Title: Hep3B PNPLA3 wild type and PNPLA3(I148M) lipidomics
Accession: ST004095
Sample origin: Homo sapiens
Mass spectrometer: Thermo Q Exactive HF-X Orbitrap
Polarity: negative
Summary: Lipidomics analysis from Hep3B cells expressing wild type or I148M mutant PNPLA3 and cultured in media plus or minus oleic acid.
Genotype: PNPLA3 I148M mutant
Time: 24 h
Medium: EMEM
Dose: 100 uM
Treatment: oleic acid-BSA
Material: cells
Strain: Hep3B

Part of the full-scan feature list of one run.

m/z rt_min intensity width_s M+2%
742.6198 13.21 1.8e5 11 -
838.5979 13.21 1.0e5 20 -
221.1544 13.21 6.6e4 19 -
941.5552 13.21 6.5e4 27 -
742.6366 13.21 5.7e4 6 -
1008.4719 13.21 5.7e4 16 -
455.4106 13.21 4.8e4 21 -
736.6781 13.21 4.6e4 10 -
1036.6609 13.21 4.2e4 3 -
945.5771 13.21 3.8e4 21 -
873.5006 13.22 1.0e5 16 -
215.1286 13.22 4.9e4 10 -
1035.5580 13.24 6.0e4 19 -
882.5470 13.24 5.4e4 7 -
822.5655 13.24 5.4e4 18 -
283.1917 13.24 4.1e4 44 -
1480.8896 13.25 2.7e5 7 42
853.6440 13.25 1.5e5 18 -
915.5985 13.26 2.6e5 7 18
801.5724 13.26 2.4e5 8 -
840.5752 13.26 2.0e5 14 -
1192.7563 13.26 1.9e5 8 27
1097.8607 13.26 1.3e5 20 -
812.5850 13.26 1.1e5 20 -
795.6336 13.26 1.0e5 14 -
946.5003 13.26 1.0e5 13 -
1008.5382 13.26 5.6e4 21 -
1014.4883 13.26 5.0e4 13 -
1030.8763 13.26 4.8e4 15 -
230.9859 13.26 3.9e4 7 -
629.4439 13.26 3.9e4 14 -
839.5626 13.28 1.3e5 14 -
800.5610 13.28 1.1e5 11 -
830.1624 13.28 5.8e4 6 -
901.5871 13.30 5.4e4 10 -
686.5734 13.30 4.9e4 5 -
957.5706 13.31 2.0e5 6 -
841.5790 13.31 1.0e5 12 -
763.6042 13.31 9.7e4 22 -
787.5332 13.31 8.9e4 20 -
1028.5368 13.31 7.3e4 25 -
622.5412 13.31 5.6e4 8 -
462.3226 13.31 4.6e4 10 -
777.6377 13.33 1.8e5 11 -
803.6272 13.33 1.1e5 17 -
297.1529 13.33 9.4e4 74 -
690.5304 13.33 7.0e4 5 -
219.8783 13.33 5.4e4 14 -
1345.7968 13.33 4.4e4 4 -
212.9788 13.34 2.7e5 81 -
760.5149 13.34 1.4e5 35 -
214.1345 13.34 1.4e5 90 -
811.5800 13.34 1.1e5 19 -
829.5887 13.34 9.7e4 15 -
1269.7506 13.34 8.0e4 8 -
825.6349 13.34 7.2e4 13 -
736.5847 13.34 6.8e4 66 -
910.5193 13.34 5.7e4 7 -
841.6258 13.34 5.3e4 10 -
804.6466 13.34 4.7e4 14 -
1102.5411 13.34 4.3e4 14 -
862.5977 13.35 2.3e5 17 -
842.5320 13.35 1.7e5 7 26
1034.5534 13.35 8.6e4 25 -
843.5930 13.35 6.6e4 16 -
650.5167 13.35 5.8e4 21 -
312.1720 13.35 5.5e4 40 -
822.5270 13.35 4.8e4 8 -
992.5815 13.37 4.0e4 26 -
873.6695 13.38 6.9e4 13 -
863.6014 13.40 1.5e5 15 -
924.5949 13.40 1.4e5 36 -
1218.7329 13.40 5.5e4 4 -
1353.8253 13.41 2.8e5 7 39
940.5505 13.41 1.3e5 28 -
1096.5231 13.41 4.6e4 14 -
982.5375 13.43 3.8e4 11 -
789.6123 13.44 3.0e5 14 18
1030.7043 13.44 1.0e5 7 -
904.6202 13.46 1.4e5 8 -
655.4964 13.46 6.5e4 8 -
848.5435 13.46 4.7e4 17 -
326.1876 13.46 4.5e4 33 -
1454.8754 13.46 4.1e4 8 -
344.9790 13.47 7.9e4 47 -
723.4880 13.47 5.8e4 8 -
704.5237 13.49 3.1e5 8 12
877.5818 13.52 5.9e4 7 -
955.5677 13.52 4.3e4 7 -
1066.6723 13.53 2.4e5 6 28
674.5132 13.53 2.2e5 8 -
862.5585 13.55 1.6e5 11 -
1251.7944 13.55 8.8e4 6 -
610.5412 13.55 8.5e4 7 -
824.5424 13.56 2.1e5 13 -
915.5981 13.56 2.0e5 6 -
930.5456 13.56 4.9e4 12 -
311.2229 13.56 4.6e4 19 -
568.5313 13.58 1.5e5 7 -
687.5218 13.58 1.1e5 6 -
874.6092 13.58 8.7e4 8 -
636.5192 13.58 4.5e4 6 -
860.5470 13.59 1.5e5 7 -
842.6487 13.59 9.8e4 23 -
1528.1311 13.59 7.8e4 6 -
866.5158 13.59 7.7e4 10 -
1034.4887 13.59 6.5e4 8 -
941.6130 13.59 5.9e4 5 -
481.1622 13.59 5.8e4 26 -
1516.1313 13.59 5.0e4 5 -
928.5319 13.59 4.9e4 7 -
886.5130 13.59 4.1e4 7 -
798.5273 13.61 3.5e5 9 13
860.4975 13.61 6.8e4 10 -
1542.1467 13.61 6.7e4 8 -
229.1442 13.61 5.3e4 13 -
269.2123 13.61 4.9e4 32 -
922.5150 13.61 4.3e4 6 -
920.5028 13.61 3.9e4 5 -
904.5305 13.62 3.6e5 9 17
1464.8936 13.62 3.5e5 7 46
763.5696 13.62 3.0e5 20 -
898.5139 13.62 2.3e5 7 19
966.5013 13.62 1.1e5 6 -
1538.1159 13.62 1.1e5 6 64
852.5169 13.62 9.9e4 6 -
214.3719 13.62 9.7e4 7 -
1244.7493 13.62 7.5e4 7 -
831.5569 13.62 6.9e4 5 -
768.1473 13.62 6.4e4 7 -
1500.1024 13.62 6.1e4 5 -
1554.1458 13.62 5.8e4 7 -
892.5312 13.62 5.5e4 12 -
948.5502 13.62 5.4e4 25 -
1130.7585 13.62 5.0e4 5 -
822.6066 13.62 4.7e4 5 -
769.9486 13.62 4.4e4 6 -
479.1615 13.62 4.1e4 40 -
1561.1061 13.62 4.1e4 5 -
1530.1430 13.62 4.1e4 8 -
853.5782 13.62 4.0e4 30 -
886.5808 13.64 3.4e5 23 -
841.6488 13.64 1.6e5 23 -
972.5194 13.64 1.1e5 9 36
762.3861 13.64 7.3e4 7 -
774.8014 13.64 7.3e4 9 -
1040.5056 13.64 6.1e4 9 -
844.6556 13.64 4.4e4 8 -
950.6089 13.65 7.0e4 21 -
280.9830 13.65 6.7e4 75 -
912.5960 13.67 1.1e5 19 -
299.2591 13.67 4.2e4 19 -
329.2333 13.67 4.0e4 20 -
1253.7547 13.68 1.1e5 8 34
954.5672 13.68 1.0e5 23 -
297.2435 13.68 5.3e4 40 -
808.5792 13.68 5.1e4 11 -
383.3531 13.68 4.0e4 14 -
528.4699 13.68 3.9e4 21 -
793.5799 13.70 3.8e5 12 -
866.5889 13.70 1.9e5 20 -
828.5758 13.70 1.6e5 35 -
637.5053 13.70 1.1e5 6 -
523.5096 13.70 7.2e4 33 -
988.6939 13.70 3.9e4 7 -
681.5120 13.71 1.0e5 9 -
903.5993 13.71 4.0e4 5 -
749.4992 13.73 9.2e4 10 -
1367.8408 13.74 1.4e5 7 34
1329.8013 13.74 8.0e4 6 -
239.0922 13.74 5.3e4 48 -
888.5785 13.76 9.8e4 13 24
1180.7589 13.76 5.3e4 8 -
818.5357 13.77 1.1e5 7 -
886.5216 13.77 5.1e4 8 -
629.4433 13.79 4.1e4 32 -
1014.7107 13.80 2.1e5 7 22
848.5429 13.80 1.6e5 7 -
594.5474 13.80 8.2e4 6 -
1399.8690 13.80 8.0e4 8 35
891.6820 13.80 4.4e4 16 -
1480.8893 13.82 1.1e5 6 34
962.6776 13.82 7.2e4 6 -
662.5345 13.82 6.0e4 5 -
1218.7332 13.82 5.8e4 6 -
1249.3081 13.82 5.6e4 9 -
838.5974 13.83 2.4e5 20 -
840.5740 13.83 2.3e5 13 -
1438.8788 13.83 2.1e5 7 42
1176.7630 13.83 1.7e5 9 -
647.4659 13.83 6.8e4 53 -
1247.3080 13.83 4.4e4 9 -
916.5312 13.83 4.2e4 8 -
724.5205 13.85 5.5e4 5 -
888.6777 13.85 4.5e4 7 -
743.6337 13.85 3.9e4 14 -
564.5359 13.86 3.6e5 7 -
600.5131 13.86 3.0e5 6 28
627.5320 13.86 2.6e5 6 -
636.5585 13.86 9.9e4 7 -
694.5996 13.86 4.8e4 5 -
446.9058 13.86 4.4e4 18 -
868.6062 13.88 1.1e5 14 -
704.5459 13.88 8.4e4 9 -
703.5485 13.88 4.3e4 14 -
1277.8095 13.89 1.3e5 7 42
784.5839 13.89 4.0e4 31 -
850.5580 13.89 3.9e4 18 -
310.9310 13.91 1.0e5 55 -
775.5152 13.91 5.8e4 7 -
264.9344 13.92 7.6e4 48 -
707.5294 13.92 6.8e4 7 -
378.9183 13.92 6.2e4 35 -
1341.8251 13.92 4.4e4 13 -
741.5442 13.94 9.2e4 13 -
316.9478 13.94 8.6e4 35 -
1227.7395 13.94 5.7e4 7 -
288.9365 13.94 4.7e4 66 -
329.0326 13.95 1.8e5 52 -
228.9055 13.95 1.1e5 15 -
865.6182 13.95 9.8e4 24 -
1303.7869 13.95 6.1e4 6 -
384.9353 13.97 1.8e5 23 -
715.5287 13.97 6.2e4 19 -
674.4848 13.97 5.9e4 40 -
314.1122 13.97 5.1e4 24 -
271.0160 13.98 1.8e5 26 -
300.0965 13.98 1.1e5 28 -
232.9863 13.98 1.0e5 29 -
304.9140 13.98 8.5e4 63 -
212.9105 13.98 8.2e4 21 -
870.6206 13.98 6.8e4 26 -
868.6522 13.98 6.3e4 7 -
275.0764 13.98 4.3e4 20 -
224.8799 13.98 4.0e4 24 -
299.9190 14.00 1.7e5 31 -
222.8779 14.00 9.8e4 25 -
858.5807 14.00 8.2e4 16 -
719.5863 14.00 7.0e4 25 -
221.8785 14.00 5.5e4 7 -
216.8792 14.00 5.3e4 21 -
218.8776 14.00 4.1e4 27 -
862.6081 14.01 1.9e5 8 106
735.5826 14.01 1.3e5 71 -
718.5394 14.01 8.9e4 7 -
220.8772 14.01 5.9e4 19 -
250.9645 14.01 4.9e4 31 -
753.5773 14.03 1.5e5 12 -
988.6939 14.03 8.4e4 9 -
778.6360 14.03 8.0e4 23 -
998.5329 14.03 7.5e4 7 -
430.0692 14.03 4.4e4 18 -
1159.7190 14.03 3.9e4 10 -
685.5895 14.05 1.8e5 13 -
859.5845 14.05 1.3e5 16 -
904.6198 14.05 9.2e4 7 -
811.5817 14.05 9.0e4 18 -
766.5872 14.05 7.2e4 24 -
742.6307 14.05 7.0e4 15 -
715.6131 14.05 5.4e4 45 -
1126.7472 14.05 4.7e4 7 -
730.5654 14.06 1.5e5 6 -
930.5462 14.06 1.5e5 7 20
924.5284 14.06 7.3e4 7 -
407.1688 14.06 6.9e4 33 -
714.5443 14.06 5.0e4 9 -
992.5160 14.06 5.0e4 8 -
662.5736 14.08 2.3e5 6 -
777.6340 14.08 1.6e5 30 -
792.6084 14.08 1.4e5 23 -
241.9960 14.08 7.7e4 41 -
1097.8603 14.08 4.4e4 18 -
816.6124 14.09 1.8e5 18 -
912.5719 14.09 1.8e5 6 22
917.6134 14.09 1.7e5 8 -
980.5613 14.09 5.7e4 7 -
752.5601 14.09 5.4e4 9 -
204.9399 14.09 4.2e4 41 -
294.9526 14.09 4.0e4 30 -
762.6015 14.11 1.8e5 39 -
898.5156 14.11 9.8e4 7 -
972.5179 14.11 8.5e4 7 -
966.5003 14.11 5.9e4 8 -
537.5252 14.11 5.1e4 12 -
1040.5046 14.11 5.0e4 8 -
1066.6724 14.11 4.8e4 4 -
852.5195 14.11 4.3e4 8 -
733.6075 14.11 4.2e4 5 -
853.5286 14.11 4.0e4 5 -
904.5307 14.12 1.9e5 7 -
1096.8572 14.12 1.2e5 17 -
932.6395 14.12 8.9e4 13 -
860.5910 14.12 5.8e4 20 -
657.4748 14.12 4.8e4 28 -
1397.8519 14.14 3.8e5 6 33
1351.8445 14.14 1.1e5 7 -
817.6158 14.14 7.9e4 21 -
865.5780 14.14 7.6e4 7 -
882.5421 14.14 5.3e4 7 -
1034.4888 14.14 4.1e4 6 -
1164.7626 14.15 3.7e5 6 31
1024.6612 14.15 3.2e5 8 27
1464.8929 14.15 9.6e4 6 -
207.0883 14.15 6.4e4 74 -
1075.8836 14.15 4.2e4 17 -
840.6125 14.18 2.6e5 14 -
1196.7884 14.18 2.4e5 7 30
626.5283 14.18 6.6e4 5 -
802.5977 14.18 4.6e4 10 -
650.5169 14.18 4.5e4 29 -
653.5483 14.18 4.3e4 6 -
897.6318 14.20 2.2e5 9 -
991.6575 14.20 6.1e4 5 -
699.4969 14.20 5.4e4 32 -
770.6309 14.20 5.2e4 5 -
590.5514 14.20 5.1e4 6 -
776.5803 14.20 4.2e4 6 -
730.5384 14.20 4.1e4 6 -
479.1611 14.20 4.0e4 11 -
826.6403 14.21 2.1e5 9 -
847.6056 14.21 2.0e5 7 -
871.6148 14.21 1.7e5 13 -
1036.5693 14.21 1.5e5 7 -
244.9852 14.21 1.4e5 83 -
511.4733 14.21 5.1e4 69 -
885.6268 14.21 4.4e4 4 -
1030.5525 14.23 1.2e5 10 -
934.6538 14.23 9.0e4 16 -
867.6318 14.23 8.9e4 10 -
984.5554 14.23 6.6e4 5 -
942.5006 14.23 5.1e4 5 -
962.5656 14.24 2.3e5 27 -
673.4816 14.24 1.4e5 100 -
946.5875 14.24 9.8e4 12 -
903.6045 14.24 8.9e4 9 -
1368.8451 14.24 6.6e4 5 -
486.9964 14.24 5.3e4 8 -
916.5691 14.26 1.3e5 12 -
769.6244 14.26 1.2e5 11 -
884.6282 14.26 1.1e5 19 -
889.5783 14.26 9.6e4 6 -
1688.1982 14.26 9.0e4 6 -
834.0465 14.26 6.6e4 5 -
875.5164 14.26 6.4e4 6 -
208.4029 14.26 5.5e4 10 -
482.3355 14.26 4.9e4 12 -
1620.2146 14.27 2.4e5 19 56
965.6419 14.27 1.4e5 5 -
866.6288 14.27 1.4e5 10 -
743.6029 14.27 1.2e5 20 -
963.5681 14.29 1.7e5 9 -
1261.8136 14.29 1.0e5 5 -
947.5896 14.29 8.2e4 5 -
812.5837 14.29 5.6e4 8 -
239.1286 14.29 4.6e4 13 -
800.6269 14.30 3.2e5 7 -
902.6019 14.30 2.9e5 31 -
994.5979 14.30 1.9e5 32 -
1648.2388 14.30 1.4e5 15 -
1594.1974 14.30 1.2e5 8 -
989.5841 14.30 9.7e4 20 -
850.6004 14.30 9.0e4 23 -
832.5331 14.31 1.7e5 9 -
832.1550 14.31 1.1e5 11 -
787.5314 14.31 9.8e4 8 -
208.1572 14.31 7.5e4 11 -
900.5294 14.33 2.7e5 8 -
1542.1465 14.33 2.3e5 5 57
688.5889 14.33 1.0e5 6 -
824.5819 14.33 8.1e4 9 -
214.6609 14.33 5.8e4 4 -
906.5464 14.34 3.8e5 7 -
1646.2313 14.34 3.5e5 11 -
214.3713 14.34 2.9e5 17 -
884.5598 14.34 2.3e5 8 -
770.1649 14.34 1.5e5 7 -
1672.2491 14.34 1.4e5 9 -
208.1519 14.34 8.0e4 21 -
818.5883 14.36 3.4e5 23 -
988.5803 14.36 1.9e5 18 -
848.5952 14.36 1.5e5 6 -
1581.2312 14.36 1.3e5 4 -
1643.2698 14.36 1.0e5 5 -
923.6466 14.37 3.8e5 20 -
832.5154 14.37 2.4e5 26 -
770.9583 14.37 1.8e5 7 -
901.5333 14.37 1.7e5 9 -
1626.1651 14.37 1.4e5 15 -
849.5978 14.39 1.7e5 26 -
481.3320 14.39 1.7e5 21 -
744.1662 14.39 1.3e5 4 -
942.5767 14.39 1.1e5 16 -
1007.8968 14.39 1.0e5 13 -
795.6375 14.40 3.5e5 18 -
875.5161 14.40 2.6e5 10 -
214.3748 14.40 2.1e5 7 -
836.6191 14.40 2.1e5 26 -
1506.1467 14.40 1.9e5 9 -
796.5672 14.40 1.7e5 9 -
819.5948 14.40 1.1e5 5 -
